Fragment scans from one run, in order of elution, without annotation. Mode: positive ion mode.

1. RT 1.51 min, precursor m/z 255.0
# m/z (Th)	rel_int
101.9	46
108.0	32
122.0	26
146.9	28
149.0	26
152.0	26
157.0	30
158.9	30
165.9	29
168.9	29
178.9	27
185.9	27
187.9	30
198.9	66
200.4	29
200.9	100
200.9	28
201.9	44
203.9	51
216.9	75
218.9	40
230.9	57
234.9	62
236.9	43
240.4	37
253.0	37
254.9	34
255.0	37

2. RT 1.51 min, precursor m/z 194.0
# m/z (Th)	rel_int
89.0	46
98.1	28
105.0	44
114.9	29
116.0	48
116.9	100
123.0	39
123.0	33
125.9	48
126.0	25
129.9	33
134.9	69
137.0	41
139.0	46
141.0	78
144.5	41
151.0	38
151.0	34
153.0	76
158.9	46
159.0	53
164.0	53
171.0	35
175.0	29
177.0	8
184.9	25
186.9	23

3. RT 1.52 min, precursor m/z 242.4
# m/z (Th)	rel_int
98.0	38
114.0	49
115.0	41
116.0	46
133.0	40
134.9	43
151.0	42
153.9	40
169.9	43
179.9	37
185.0	38
186.0	37
193.0	49
193.9	100
198.9	38
199.0	38
200.0	90
203.9	45
204.0	50
207.9	44
209.9	39
212.9	43
221.9	50
222.0	47
224.5	38
230.9	49
239.9	51
242.3	42

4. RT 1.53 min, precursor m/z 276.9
# m/z (Th)	rel_int
98.0	48
100.0	41
102.0	46
116.9	78
134.9	96
153.0	44
158.9	48
161.0	57
162.9	40
164.9	48
169.9	45
173.0	53
176.0	45
177.4	42
182.9	38
185.5	47
194.9	87
196.9	61
200.9	60
203.9	46
208.9	41
211.9	40
212.9	98
219.9	44
229.9	41
241.1	50
244.9	50
248.9	100

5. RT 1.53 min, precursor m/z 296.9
# m/z (Th)	rel_int
151.0	47
161.1	46
173.0	61
179.0	74
195.4	47
198.9	63
199.0	44
209.1	46
211.9	55
212.9	46
213.4	55
215.9	56
217.4	55
221.4	48
231.9	47
232.4	58
233.9	54
236.9	47
244.6	52
249.4	61
251.9	50
252.1	43
256.9	44
269.9	100
278.9	45
282.9	56
288.9	49
296.9	90

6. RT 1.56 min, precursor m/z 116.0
# m/z (Th)	rel_int
98.0	100

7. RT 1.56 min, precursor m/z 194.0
# m/z (Th)	rel_int
116.9	49
118.9	34
121.0	32
125.5	36
132.9	28
134.9	100
137.0	31
138.1	28
141.0	31
142.0	27
146.9	31
153.0	23
153.0	25
156.9	26
157.0	27
159.0	24
162.0	25
168.9	23
170.9	19
171.0	20
173.0	29
176.9	27
177.0	32
179.3	22
180.9	42
186.9	30
188.9	25
193.9	30

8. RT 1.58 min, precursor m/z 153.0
# m/z (Th)	rel_int
107.0	21
116.5	24
116.9	100
116.9	24
117.9	14
118.9	18
125.0	24
134.9	86
136.9	16
143.0	21
153.0	46

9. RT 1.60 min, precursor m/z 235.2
# m/z (Th)	rel_int
98.0	44
119.0	34
120.9	34
134.5	41
134.9	35
134.9	36
139.0	41
141.0	38
148.5	44
150.9	41
159.0	49
164.9	50
165.0	48
166.9	40
183.9	62
184.0	84
186.9	37
198.9	36
200.9	62
201.0	38
202.0	36
204.9	39
212.9	38
214.9	39
217.9	35
218.9	56
230.9	34
234.9	100

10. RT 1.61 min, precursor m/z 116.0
# m/z (Th)	rel_int
98.0	100
111.0	25

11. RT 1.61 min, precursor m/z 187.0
# m/z (Th)	rel_int
98.0	63
101.0	40
107.0	48
110.0	65
117.0	42
125.0	47
125.5	45
126.5	44
127.0	78
127.0	51
131.0	39
134.0	42
134.5	40
135.0	53
143.5	44
144.0	42
145.0	40
149.0	39
152.5	40
153.0	40
159.0	79
162.0	39
165.0	62
165.1	41
174.6	54
177.0	100
184.0	43
185.0	42

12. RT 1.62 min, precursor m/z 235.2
# m/z (Th)	rel_int
102.0	26
112.9	22
141.0	29
144.0	24
149.9	23
155.9	31
157.0	23
158.0	23
158.7	22
159.0	24
162.9	24
165.9	25
168.9	24
180.9	22
182.9	23
186.0	22
191.9	26
197.9	27
198.9	52
199.9	31
200.9	46
207.9	22
216.9	100
218.9	46
219.9	22
222.9	25
232.9	26
234.9	69

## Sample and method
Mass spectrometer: maXis
This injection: run type: blank
Study: CF sinusitis samples
Accession: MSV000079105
